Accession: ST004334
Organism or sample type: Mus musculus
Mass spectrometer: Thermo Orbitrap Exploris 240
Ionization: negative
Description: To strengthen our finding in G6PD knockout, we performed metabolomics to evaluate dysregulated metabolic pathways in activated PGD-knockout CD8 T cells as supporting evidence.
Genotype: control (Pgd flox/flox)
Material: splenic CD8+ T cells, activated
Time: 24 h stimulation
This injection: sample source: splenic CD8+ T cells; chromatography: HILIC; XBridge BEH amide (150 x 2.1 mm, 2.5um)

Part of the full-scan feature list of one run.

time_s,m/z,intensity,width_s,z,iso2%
487,89.038,5.1e4,9,-,-
487,203.045,3.8e4,16,-,-
488,91.004,6.1e5,25,-,-
488,227.692,4.3e5,10,-,-
488,293.034,2.8e5,14,1,-
488,89.029,1.7e5,11,-,-
488,134.866,1.2e5,21,-,-
488,89.009,7.3e4,4,-,-
488,89.013,6.1e4,16,-,-
488,263.059,5.4e4,9,-,-
488,89.008,5.4e4,15,-,-
488,279.851,5.3e4,16,-,-
488,89.046,5.2e4,6,-,-
488,89.039,5.0e4,14,-,-
488,114.025,4.9e4,19,-,-
488,89.041,4.8e4,18,-,-
489,89.029,2.7e5,4,-,-
489,288.986,2.5e5,25,-,-
489,115.021,1.7e5,25,-,-
489,298.990,1.5e5,14,-,-
489,273.066,1.1e5,26,-,-
489,89.014,8.9e4,10,-,-
489,89.004,6.9e4,19,-,-
489,287.990,6.0e4,19,-,-
489,235.119,5.7e4,117,-,-
489,330.037,5.1e4,9,-,-
489,203.087,4.6e4,18,-,-
489,218.982,4.5e4,15,-,-
489,453.024,4.5e4,19,-,-
489,173.963,4.5e4,27,-,-
489,413.031,3.9e4,16,-,-
489,89.073,3.7e4,24,-,-
489,371.046,3.6e4,10,-,-
489,148.907,3.6e4,25,-,-
490,270.975,2.4e5,22,-,-
490,179.955,1.8e5,25,-,-
490,352.104,1.8e5,16,-,-
490,331.033,1.7e5,15,-,-
490,176.002,1.2e5,15,-,-
490,89.032,1.1e5,9,-,-
